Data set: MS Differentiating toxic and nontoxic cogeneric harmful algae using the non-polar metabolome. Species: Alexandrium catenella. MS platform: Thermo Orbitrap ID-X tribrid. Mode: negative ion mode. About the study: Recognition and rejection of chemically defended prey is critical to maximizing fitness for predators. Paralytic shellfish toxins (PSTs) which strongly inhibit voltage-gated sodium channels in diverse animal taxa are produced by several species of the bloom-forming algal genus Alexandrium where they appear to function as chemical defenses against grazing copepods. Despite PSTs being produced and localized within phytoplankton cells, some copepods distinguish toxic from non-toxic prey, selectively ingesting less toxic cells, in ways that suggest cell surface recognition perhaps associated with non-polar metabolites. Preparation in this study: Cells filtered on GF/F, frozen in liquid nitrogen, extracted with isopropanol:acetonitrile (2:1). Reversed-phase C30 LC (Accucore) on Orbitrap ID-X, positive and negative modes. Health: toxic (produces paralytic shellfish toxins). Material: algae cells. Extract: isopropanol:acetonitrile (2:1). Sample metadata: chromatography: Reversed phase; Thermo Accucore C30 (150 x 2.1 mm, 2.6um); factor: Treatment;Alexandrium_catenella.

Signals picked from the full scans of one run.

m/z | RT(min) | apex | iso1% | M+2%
357.147 | 0.86 | 1.8e5 | - | -
337.129 | 0.86 | 1.7e5 | - | -
239.761 | 0.86 | 1.5e5 | - | -
697.315 | 0.86 | 1.5e5 | - | -
416.156 | 0.86 | 1.5e5 | - | -
235.098 | 0.86 | 1.4e5 | - | -
407.163 | 0.86 | 1.4e5 | - | -
321.092 | 0.86 | 1.4e5 | - | -
493.209 | 0.86 | 1.3e5 | - | -
162.842 | 0.86 | 1.3e5 | - | -
757.381 | 0.86 | 1.2e5 | - | -
255.124 | 0.86 | 1.2e5 | - | -
789.371 | 0.86 | 1.1e5 | - | -
561.247 | 0.86 | 1.1e5 | - | -
403.176 | 0.86 | 1.1e5 | - | -
180.066 | 0.86 | 1.1e5 | - | -
277.108 | 0.86 | 9.9e4 | - | -
771.360 | 0.86 | 9.5e4 | - | -
409.101 | 0.86 | 9.3e4 | - | -
247.134 | 0.86 | 8.5e4 | - | -
521.990 | 0.86 | 8.2e4 | - | -
243.124 | 0.87 | 3.4e5 | - | -
319.095 | 0.87 | 3.1e5 | - | -
288.937 | 0.87 | 2.8e5 | - | -
365.160 | 0.87 | 2.6e5 | - | -
319.155 | 0.87 | 2.4e5 | - | -
293.140 | 0.87 | 2.2e5 | - | -
739.334 | 0.87 | 1.9e5 | 45 | -
243.756 | 0.87 | 1.7e5 | - | -
777.326 | 0.87 | 1.6e5 | 57 | -
437.182 | 0.87 | 1.6e5 | - | -
379.176 | 0.87 | 1.6e5 | - | -
483.149 | 0.87 | 1.5e5 | - | -
457.200 | 0.87 | 1.5e5 | - | -
421.187 | 0.87 | 1.5e5 | - | -
466.194 | 0.87 | 1.4e5 | - | -
203.799 | 0.87 | 1.4e5 | - | -
773.376 | 0.87 | 1.3e5 | - | -
409.179 | 0.87 | 1.3e5 | - | -
321.134 | 0.87 | 1.2e5 | - | -
246.960 | 0.87 | 1.0e5 | - | -
219.846 | 0.87 | 1.0e5 | - | -
211.098 | 0.87 | 1.0e5 | - | -
329.124 | 0.87 | 1.0e5 | - | -
291.101 | 0.87 | 9.8e4 | - | -
543.238 | 0.87 | 9.3e4 | - | -
233.119 | 0.87 | 7.8e4 | - | -
265.109 | 0.88 | 3.3e5 | - | -
381.155 | 0.88 | 2.3e5 | - | -
323.150 | 0.88 | 2.1e5 | - | -
715.326 | 0.88 | 2.0e5 | - | -
369.155 | 0.88 | 1.9e5 | - | -
221.119 | 0.88 | 1.9e5 | - | -
371.171 | 0.88 | 1.5e5 | - | -
479.230 | 0.88 | 1.2e5 | - | -
499.220 | 0.88 | 1.2e5 | - | -
357.128 | 0.88 | 1.1e5 | - | -
213.113 | 0.88 | 1.1e5 | - | -
727.334 | 0.88 | 1.0e5 | - | -
453.190 | 0.88 | 9.7e4 | - | -
385.187 | 0.88 | 8.0e4 | - | -
326.133 | 0.89 | 3.4e5 | - | -
661.338 | 0.89 | 3.2e5 | - | -
255.823 | 0.89 | 3.1e5 | - | -
363.121 | 0.89 | 2.7e5 | - | -
455.185 | 0.89 | 2.4e5 | - | -
397.187 | 0.89 | 2.2e5 | - | -
263.129 | 0.89 | 2.1e5 | - | -
223.098 | 0.89 | 1.7e5 | - | -
349.165 | 0.89 | 1.5e5 | - | -
758.348 | 0.89 | 1.4e5 | - | -
423.203 | 0.89 | 1.4e5 | - | -
227.129 | 0.89 | 1.4e5 | - | -
375.181 | 0.89 | 1.3e5 | - | -
355.139 | 0.89 | 1.3e5 | - | -
1792.536 | 0.89 | 1.3e5 | - | -
259.817 | 0.89 | 1.2e5 | - | -
603.266 | 0.89 | 1.2e5 | - | -
271.109 | 0.89 | 1.2e5 | - | -
755.329 | 0.89 | 1.2e5 | - | -
389.174 | 0.89 | 1.1e5 | - | -
335.114 | 0.89 | 1.1e5 | - | -
433.187 | 0.89 | 1.1e5 | - | -
705.328 | 0.89 | 1.0e5 | - | -
469.994 | 0.89 | 8.8e4 | - | -
373.166 | 0.89 | 8.2e4 | - | -
497.240 | 0.89 | 7.9e4 | - | -
242.177 | 0.90 | 4.7e5 | - | -
165.837 | 0.90 | 4.7e5 | - | -
431.172 | 0.90 | 2.9e5 | - | -
257.820 | 0.90 | 2.7e5 | - | -
195.103 | 0.90 | 2.4e5 | - | -
405.192 | 0.90 | 2.4e5 | - | -
450.154 | 0.90 | 2.3e5 | - | -
415.161 | 0.90 | 2.3e5 | 23 | -
367.176 | 0.90 | 2.2e5 | - | -
383.171 | 0.90 | 2.2e5 | - | -
311.114 | 0.90 | 2.0e5 | - | -
273.125 | 0.90 | 2.0e5 | - | -
167.834 | 0.90 | 2.0e5 | - | -
389.197 | 0.90 | 1.9e5 | - | -
467.187 | 0.90 | 1.9e5 | - | -
339.145 | 0.90 | 1.8e5 | - | -
341.160 | 0.90 | 1.8e5 | - | -
773.339 | 0.90 | 1.7e5 | - | -
301.119 | 0.90 | 1.7e5 | - | -
249.114 | 0.90 | 1.7e5 | - | -
677.333 | 0.90 | 1.7e5 | - | -
451.198 | 0.90 | 1.6e5 | - | -
275.129 | 0.90 | 1.5e5 | - | -
307.155 | 0.90 | 1.5e5 | - | -
409.187 | 0.90 | 1.4e5 | - | -
495.224 | 0.90 | 1.4e5 | - | -
387.181 | 0.90 | 1.3e5 | - | -
265.145 | 0.90 | 1.3e5 | - | -
395.171 | 0.90 | 1.3e5 | - | -
287.096 | 0.90 | 1.3e5 | - | -
437.218 | 0.90 | 1.3e5 | - | -
411.166 | 0.90 | 1.3e5 | - | -
187.098 | 0.90 | 1.3e5 | - | -
439.175 | 0.90 | 1.2e5 | - | -
663.354 | 0.90 | 1.2e5 | - | -
255.114 | 0.90 | 1.2e5 | - | -
741.386 | 0.90 | 1.1e5 | - | -
312.154 | 0.90 | 1.1e5 | - | -
407.208 | 0.90 | 1.1e5 | - | -
681.184 | 0.90 | 1.1e5 | - | -
449.182 | 0.90 | 1.1e5 | - | -
305.140 | 0.90 | 1.0e5 | - | -
289.145 | 0.90 | 1.0e5 | - | -
162.056 | 0.90 | 1.0e5 | - | -
369.192 | 0.90 | 9.6e4 | - | -
463.234 | 0.90 | 9.4e4 | - | -
393.192 | 0.90 | 9.3e4 | - | -
415.143 | 0.90 | 8.4e4 | - | -
307.122 | 0.91 | 1.9e5 | - | -
739.370 | 0.91 | 1.8e5 | - | -
733.329 | 0.91 | 1.7e5 | - | -
665.189 | 0.91 | 1.5e5 | - | -
381.192 | 0.91 | 1.4e5 | - | -
755.365 | 0.91 | 1.2e5 | - | -
419.171 | 0.91 | 1.1e5 | - | -
295.155 | 0.91 | 1.1e5 | - | -
467.229 | 0.91 | 1.1e5 | - | -
164.071 | 0.91 | 7.6e4 | - | -
723.339 | 0.91 | 3.0e5 | 41 | -
751.340 | 0.91 | 2.1e5 | - | -
662.342 | 0.91 | 1.9e5 | - | -
735.345 | 0.91 | 1.3e5 | - | -
529.140 | 0.91 | 1.0e5 | - | -
456.188 | 0.91 | 8.5e4 | - | -
745.300 | 0.91 | 7.8e4 | - | -
1113.709 | 0.92 | 3.3e5 | 70 | -
435.203 | 0.92 | 2.9e5 | - | -
569.260 | 0.92 | 1.8e5 | - | -
156.981 | 0.92 | 1.5e5 | - | -
467.154 | 0.92 | 1.4e5 | - | -
555.153 | 0.92 | 1.0e5 | - | -
159.975 | 0.93 | 3.1e5 | - | -
475.219 | 0.93 | 2.3e5 | - | -
541.267 | 0.93 | 1.5e5 | - | -
441.177 | 0.93 | 1.3e5 | - | -
817.402 | 0.93 | 1.3e5 | - | -
347.153 | 0.93 | 1.3e5 | - | -
383.153 | 0.93 | 1.2e5 | - | -
1068.706 | 0.93 | 1.2e5 | - | -
417.192 | 0.93 | 1.1e5 | - | -
525.272 | 0.93 | 9.7e4 | - | -
402.917 | 0.93 | 8.4e4 | - | -
221.082 | 0.94 | 3.4e5 | 19 | -
351.129 | 0.94 | 3.3e5 | - | -
501.196 | 0.94 | 1.8e5 | - | -
589.195 | 0.94 | 1.6e5 | - | -
549.181 | 0.94 | 1.4e5 | - | -
513.144 | 0.94 | 1.3e5 | - | -
531.170 | 0.94 | 8.8e4 | - | -
421.223 | 0.94 | 8.7e4 | - | -
587.271 | 0.95 | 4.3e5 | 33 | -
510.110 | 0.95 | 4.0e5 | 26 | -
269.122 | 0.95 | 3.2e5 | 19 | -
464.119 | 0.95 | 2.1e5 | - | -
273.081 | 0.95 | 1.0e5 | - | -
269.130 | 0.95 | 9.4e4 | - | -
327.145 | 0.96 | 3.4e5 | 22 | -
801.407 | 0.96 | 1.7e5 | 47 | -
419.208 | 0.96 | 1.5e5 | - | -
371.186 | 0.96 | 1.2e5 | - | -
547.187 | 0.96 | 1.2e5 | - | -
818.405 | 0.96 | 7.9e4 | - | -
249.153 | 0.97 | 3.0e5 | - | -
497.168 | 0.97 | 1.2e5 | - | -
281.130 | 0.97 | 7.7e4 | - | -
437.164 | 0.97 | 7.7e4 | - | -
707.344 | 0.98 | 4.3e5 | - | -
248.080 | 0.98 | 1.2e5 | - | -
285.117 | 0.98 | 1.2e5 | - | -
283.111 | 0.98 | 1.1e5 | - | -
677.369 | 0.98 | 9.9e4 | - | -
244.986 | 0.98 | 8.5e4 | - | -
235.134 | 0.99 | 2.4e5 | - | -
1596.040 | 0.99 | 2.1e5 | 86 | 51
415.176 | 0.99 | 1.4e5 | - | -
659.323 | 0.99 | 1.3e5 | - | -
553.267 | 0.99 | 8.2e4 | - | -
411.181 | 0.99 | 7.9e4 | - | -
632.365 | 1.00 | 2.0e5 | 39 | -
321.171 | 1.00 | 1.8e5 | - | -
315.137 | 1.00 | 1.4e5 | - | -
573.291 | 1.00 | 1.3e5 | - | -
253.145 | 1.00 | 1.0e5 | - | -
173.436 | 1.00 | 9.1e4 | - | -
267.161 | 1.00 | 7.8e4 | - | -
708.347 | 1.01 | 1.7e5 | - | -
433.208 | 1.01 | 1.7e5 | - | -
301.145 | 1.01 | 1.0e5 | - | -
193.087 | 1.01 | 9.6e4 | - | -
299.150 | 1.01 | 8.8e4 | - | -
437.143 | 1.01 | 7.9e4 | 34 | -
159.979 | 1.02 | 1.1e5 | - | -
239.144 | 1.02 | 8.2e4 | - | -
462.964 | 1.03 | 4.4e5 | 10 | -
1067.702 | 1.03 | 2.3e5 | 71 | 33
418.974 | 1.03 | 2.1e5 | - | -
374.205 | 1.03 | 9.2e4 | - | -
261.150 | 1.03 | 8.7e4 | - | -
1103.679 | 1.03 | 7.7e4 | 53 | 59
333.171 | 1.03 | 1.5e5 | - | -
375.217 | 1.03 | 1.2e5 | - | -
309.171 | 1.04 | 1.1e5 | - | -
569.161 | 1.04 | 9.1e4 | - | -
622.359 | 1.05 | 2.7e5 | - | -
257.155 | 1.05 | 2.2e5 | - | -
173.926 | 1.05 | 1.9e5 | - | -
465.159 | 1.05 | 1.2e5 | - | -
667.243 | 1.05 | 9.0e4 | - | -
420.251 | 1.06 | 2.2e5 | 26 | -
395.204 | 1.06 | 1.0e5 | - | -
253.083 | 1.06 | 9.5e4 | - | -
273.017 | 1.06 | 8.8e4 | - | -
297.125 | 1.07 | 3.7e5 | 15 | -
373.202 | 1.07 | 2.9e5 | - | -
717.169 | 1.07 | 1.1e5 | 46 | -
488.239 | 1.07 | 1.1e5 | - | -
351.181 | 1.08 | 4.3e5 | - | -
295.137 | 1.08 | 1.3e5 | - | -
374.245 | 1.08 | 9.8e4 | - | -
699.158 | 1.09 | 3.2e5 | 42 | -
638.354 | 1.09 | 2.6e5 | 36 | -
623.363 | 1.09 | 1.1e5 | - | -
223.134 | 1.09 | 8.2e4 | - | -
160.842 | 1.10 | 3.5e5 | - | -
201.802 | 1.10 | 3.2e5 | - | -
255.823 | 1.10 | 3.1e5 | - | -
257.820 | 1.10 | 3.0e5 | - | -
193.816 | 1.10 | 1.6e5 | - | -
341.152 | 1.10 | 1.6e5 | - | -
291.161 | 1.10 | 1.4e5 | - | -
283.138 | 1.10 | 1.3e5 | - | -
574.038 | 1.10 | 8.3e4 | - | -
352.184 | 1.11 | 9.8e4 | - | -
313.156 | 1.11 | 8.4e4 | - | -
162.839 | 1.12 | 2.6e5 | - | -
546.021 | 1.12 | 1.3e5 | - | -
629.153 | 1.12 | 1.2e5 | - | -
629.369 | 1.12 | 8.6e4 | - | -
387.286 | 1.13 | 1.2e5 | - | -
407.169 | 1.13 | 1.2e5 | - | -
236.106 | 1.13 | 1.0e5 | - | -
512.961 | 1.14 | 2.9e5 | - | -
239.129 | 1.14 | 1.4e5 | - | -
468.971 | 1.14 | 7.7e4 | - | -
423.152 | 1.16 | 1.9e5 | - | -
303.160 | 1.16 | 1.5e5 | - | -
267.114 | 1.16 | 1.3e5 | - | -
605.138 | 1.16 | 1.1e5 | - | -
672.332 | 1.16 | 7.7e4 | - | -
545.163 | 1.17 | 2.2e5 | - | -
441.192 | 1.17 | 1.9e5 | - | -
555.169 | 1.17 | 1.3e5 | - | -
442.196 | 1.17 | 9.6e4 | - | -
194.082 | 1.17 | 8.9e4 | - | -
259.171 | 1.17 | 7.8e4 | - | -
275.166 | 1.18 | 1.1e5 | - | -
242.083 | 1.18 | 8.8e4 | - | -
160.842 | 1.20 | 2.4e5 | - | -
257.820 | 1.20 | 2.1e5 | - | -
255.823 | 1.20 | 1.7e5 | - | -
548.018 | 1.20 | 1.6e5 | - | -
263.166 | 1.20 | 9.7e4 | - | -
1097.713 | 1.21 | 2.1e5 | 76 | 28
249.150 | 1.21 | 1.7e5 | - | -
403.213 | 1.21 | 1.4e5 | 33 | -
671.328 | 1.22 | 2.1e5 | - | -
305.176 | 1.22 | 1.3e5 | - | -
847.292 | 1.22 | 8.9e4 | - | -
707.305 | 1.23 | 3.4e5 | 36 | 28
785.321 | 1.23 | 2.2e5 | 46 | -
590.250 | 1.23 | 1.5e5 | 43 | -
759.216 | 1.24 | 1.1e5 | 52 | -
838.355 | 1.24 | 9.4e4 | - | -
313.239 | 1.24 | 7.6e4 | - | -
1114.711 | 1.25 | 3.1e5 | 32 | -
821.321 | 1.25 | 1.4e5 | - | -
359.222 | 1.25 | 1.2e5 | - | -
831.312 | 1.25 | 1.1e5 | - | -
360.275 | 1.26 | 2.8e5 | 26 | -
1067.702 | 1.26 | 1.6e5 | - | -
787.376 | 1.26 | 1.2e5 | 51 | -
969.489 | 1.26 | 1.0e5 | 50 | -
477.175 | 1.26 | 8.5e4 | - | -
552.319 | 1.27 | 4.0e5 | 33 | -
722.358 | 1.27 | 1.9e5 | 27 | -
837.352 | 1.27 | 1.5e5 | - | -
309.153 | 1.28 | 2.2e5 | - | -
674.347 | 1.28 | 8.5e4 | - | -
168.836 | 1.28 | 3.3e5 | - | -
788.340 | 1.28 | 1.4e5 | - | -
465.018 | 1.28 | 9.3e4 | - | -
612.430 | 1.28 | 8.6e4 | - | -
849.307 | 1.28 | 7.7e4 | - | -
649.194 | 1.29 | 1.0e5 | 39 | -
172.830 | 1.31 | 3.8e5 | - | -
162.839 | 1.31 | 3.3e5 | - | -
201.802 | 1.31 | 3.2e5 | - | -
160.842 | 1.31 | 2.5e5 | - | -
257.820 | 1.31 | 1.9e5 | - | -
255.823 | 1.31 | 1.8e5 | - | -
174.829 | 1.31 | 1.7e5 | - | -
833.328 | 1.31 | 1.6e5 | - | -
155.865 | 1.31 | 1.3e5 | - | -
672.114 | 1.31 | 1.2e5 | - | -
518.968 | 1.31 | 1.0e5 | - | -
321.814 | 1.31 | 9.6e4 | - | -
174.827 | 1.31 | 9.2e4 | - | -
165.837 | 1.31 | 8.7e4 | - | -
319.817 | 1.31 | 8.0e4 | - | -
673.344 | 1.32 | 2.4e5 | 35 | -
971.504 | 1.32 | 1.8e5 | 57 | 30
172.832 | 1.32 | 1.4e5 | - | -
341.004 | 1.32 | 1.2e5 | - | -
379.195 | 1.32 | 1.1e5 | - | -
504.319 | 1.32 | 9.9e4 | - | -
939.500 | 1.32 | 8.3e4 | - | -
787.337 | 1.33 | 2.8e5 | - | -
617.351 | 1.33 | 8.6e4 | - | -
554.333 | 1.34 | 8.6e4 | - | -
985.517 | 1.35 | 3.2e5 | 67 | 24
365.197 | 1.35 | 1.5e5 | - | -
775.431 | 1.35 | 1.3e5 | 46 | -
293.140 | 1.35 | 1.1e5 | - | -
367.191 | 1.36 | 1.8e5 | - | -
355.191 | 1.36 | 1.5e5 | - | -
239.068 | 1.36 | 1.5e5 | - | -
1229.633 | 1.36 | 1.1e5 | - | -
311.202 | 1.36 | 1.1e5 | - | -
811.350 | 1.36 | 7.9e4 | - | -
413.182 | 1.37 | 1.2e5 | - | -
1055.536 | 1.37 | 9.0e4 | - | -
373.202 | 1.38 | 4.0e5 | 28 | -
623.256 | 1.38 | 1.2e5 | - | -
610.286 | 1.38 | 7.6e4 | - | -
572.271 | 1.39 | 4.4e5 | 34 | -
527.254 | 1.39 | 3.2e5 | 31 | -
817.387 | 1.39 | 1.7e5 | 46 | -
535.273 | 1.39 | 8.5e4 | - | -
493.227 | 1.40 | 2.2e5 | 26 | -
671.263 | 1.40 | 1.8e5 | - | -
891.439 | 1.40 | 1.5e5 | 51 | -
833.403 | 1.40 | 1.3e5 | 41 | -
173.435 | 1.40 | 1.2e5 | - | -
1038.500 | 1.40 | 7.9e4 | - | -
273.187 | 1.40 | 9.7e4 | - | -
685.239 | 1.40 | 9.6e4 | - | -
591.140 | 1.40 | 8.7e4 | - | -
589.143 | 1.41 | 1.2e5 | - | -
829.387 | 1.41 | 1.0e5 | - | -
907.434 | 1.41 | 1.0e5 | - | -
1065.565 | 1.42 | 3.9e5 | 63 | 23
439.190 | 1.42 | 1.7e5 | - | -
537.349 | 1.42 | 1.7e5 | - | -
646.346 | 1.42 | 1.2e5 | - | -
652.297 | 1.42 | 1.0e5 | - | -
1019.559 | 1.42 | 8.5e4 | 91 | -
381.224 | 1.42 | 8.0e4 | - | -
1016.617 | 1.43 | 2.0e5 | 49 | -
667.264 | 1.43 | 1.5e5 | 31 | -
819.457 | 1.43 | 1.4e5 | - | -
317.116 | 1.43 | 1.1e5 | - | -
1051.707 | 1.44 | 2.0e5 | 90 | 35
475.167 | 1.44 | 9.3e4 | - | -
547.260 | 1.44 | 8.7e4 | - | -
627.211 | 1.44 | 8.4e4 | - | -
409.219 | 1.44 | 7.8e4 | - | -
553.168 | 1.45 | 1.5e5 | - | -
845.418 | 1.45 | 1.2e5 | - | -
509.222 | 1.45 | 9.6e4 | - | -
706.363 | 1.45 | 8.1e4 | - | -
323.168 | 1.46 | 1.9e5 | - | -
1037.497 | 1.46 | 1.1e5 | - | -
893.400 | 1.46 | 9.8e4 | - | -
